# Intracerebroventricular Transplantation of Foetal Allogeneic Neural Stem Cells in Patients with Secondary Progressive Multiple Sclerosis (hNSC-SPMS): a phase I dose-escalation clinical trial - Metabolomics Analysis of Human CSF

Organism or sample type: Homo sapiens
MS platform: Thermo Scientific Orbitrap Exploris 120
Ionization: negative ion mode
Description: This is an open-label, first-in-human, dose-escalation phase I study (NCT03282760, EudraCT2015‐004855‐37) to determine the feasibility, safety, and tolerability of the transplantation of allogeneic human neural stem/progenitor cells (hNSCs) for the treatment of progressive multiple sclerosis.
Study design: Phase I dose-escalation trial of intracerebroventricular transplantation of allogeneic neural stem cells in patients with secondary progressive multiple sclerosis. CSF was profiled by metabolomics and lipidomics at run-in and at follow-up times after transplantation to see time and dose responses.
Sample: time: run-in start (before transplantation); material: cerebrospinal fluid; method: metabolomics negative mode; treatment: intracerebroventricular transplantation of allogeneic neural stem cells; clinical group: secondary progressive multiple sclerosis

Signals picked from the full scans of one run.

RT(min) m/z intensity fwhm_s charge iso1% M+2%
2.09 876.506 6.7e4 2 - - -
2.09 425.185 8.6e5 5 1 16 -
2.09 283.264 7.6e5 24 1 32 -
2.09 136.863 6.5e5 2 - - -
2.09 403.289 4.1e5 5 - - -
2.09 371.138 4.0e5 8 - - -
2.09 383.175 3.8e5 9 - - -
2.09 375.079 3.8e5 1 - - -
2.09 362.062 3.7e5 1 - - -
2.09 443.196 3.5e5 7 - - -
2.09 421.148 3.2e5 7 - - -
2.09 820.563 2.8e5 5 1 52 33
2.09 357.228 2.7e5 2 - - -
2.09 367.161 2.6e5 7 - - -
2.09 357.247 1.7e5 4 - - -
2.09 391.289 1.6e5 5 - - -
2.09 158.911 1.4e5 2 - - -
2.09 444.142 1.3e5 9 - - -
2.09 670.121 1.2e5 4 - - -
2.09 105.955 1.2e5 2 - - -
2.09 282.995 1.1e5 2 - - -
2.09 241.181 1.1e5 3 - - -
2.09 122.951 1.0e5 5 - - -
2.09 445.138 8.1e4 8 - - -
2.09 115.004 8.0e4 2 - - -
2.09 895.155 7.8e4 3 - - -
2.09 421.263 7.8e4 2 - - -
2.09 373.135 6.5e4 2 - - -
2.10 306.201 7.3e5 5 - - -
2.10 352.207 5.8e5 6 1 14 -
2.10 367.215 5.3e5 6 1 19 -
2.10 136.892 2.7e5 3 - - -
2.10 205.087 1.6e5 1 - - -
2.10 155.108 1.4e5 2 - - -
2.10 392.317 1.4e5 5 - - -
2.10 281.249 1.3e5 8 - - -
2.10 451.291 1.1e5 5 - - -
2.10 68.996 1.1e5 8 - - -
2.10 201.957 1.1e5 4 - - -
2.10 135.895 8.7e4 3 - - -
2.10 174.887 7.7e4 2 - - -
2.10 114.921 7.6e4 2 - - -
2.10 153.869 6.9e4 2 - - -
2.10 287.223 6.5e4 5 - - -
2.10 143.108 1.5e6 1 - - -
2.10 365.265 9.7e5 8 1 19 35
2.10 519.391 7.1e5 5 - - -
2.10 391.074 5.8e5 1 - - -
2.10 341.174 5.6e5 6 - - -
2.10 367.029 4.8e5 2 - - -
2.10 417.322 4.2e5 13 - - -
2.10 166.051 3.1e5 2 - - -
2.10 917.981 3.1e5 2 - - -
2.10 449.295 2.8e5 2 - - -
2.10 366.168 2.3e5 8 - - -
2.10 473.403 2.2e5 1 - - -
2.10 352.202 2.2e5 4 1 37 -
2.10 367.223 1.7e5 5 - - -
2.10 470.261 1.7e5 4 - - -
2.10 171.832 1.4e5 1 - - -
2.10 669.121 1.4e5 4 - - -
2.10 287.994 1.1e5 4 - - -
2.10 593.373 1.1e5 3 - - -
2.10 359.262 8.3e4 7 - - -
2.10 157.123 6.7e5 1 - - -
2.10 443.242 5.7e5 7 1 27 -
2.10 417.341 4.7e5 6 - - -
2.10 673.097 2.6e5 4 - - -
2.10 343.171 2.5e5 5 - - -
2.10 446.170 2.3e5 5 - - -
2.10 597.099 2.0e5 2 - - -
2.10 419.283 1.9e5 4 - - -
2.10 509.362 1.7e5 5 - - -
2.11 335.117 5.6e5 4 - - -
2.11 300.981 1.1e6 2 - - -
2.11 301.006 1.1e6 2 - - -
2.11 587.221 4.0e5 3 - - -
2.12 92.022 1.5e6 1 - - -
2.12 387.097 1.4e6 2 - - -
2.12 136.863 1.2e6 2 - - -
2.12 830.592 1.2e6 2 - - -
2.12 93.019 1.1e6 2 - - -
2.12 819.595 7.7e5 10 1 78 -
2.12 353.031 7.6e5 2 - - -
2.12 150.009 7.4e5 2 - - -
2.12 65.014 6.2e5 2 - - -
2.12 379.216 1.1e6 2 - - -
2.12 917.478 7.6e5 2 - - -
2.12 546.265 6.6e5 2 - - -
2.12 778.560 5.9e5 11 - - -
2.13 316.057 9.9e5 2 - - -
2.13 125.900 4.6e5 3 - - -
2.13 242.038 4.6e5 2 - - -
2.13 301.078 1.5e6 1 - - -
2.13 286.065 1.5e6 2 - - -
2.13 361.063 1.4e6 2 - - -
2.13 167.020 1.0e6 1 - - -
2.13 287.062 8.3e5 2 - - -
2.14 359.047 1.2e6 1 - - -
2.14 431.221 6.4e5 1 - - -
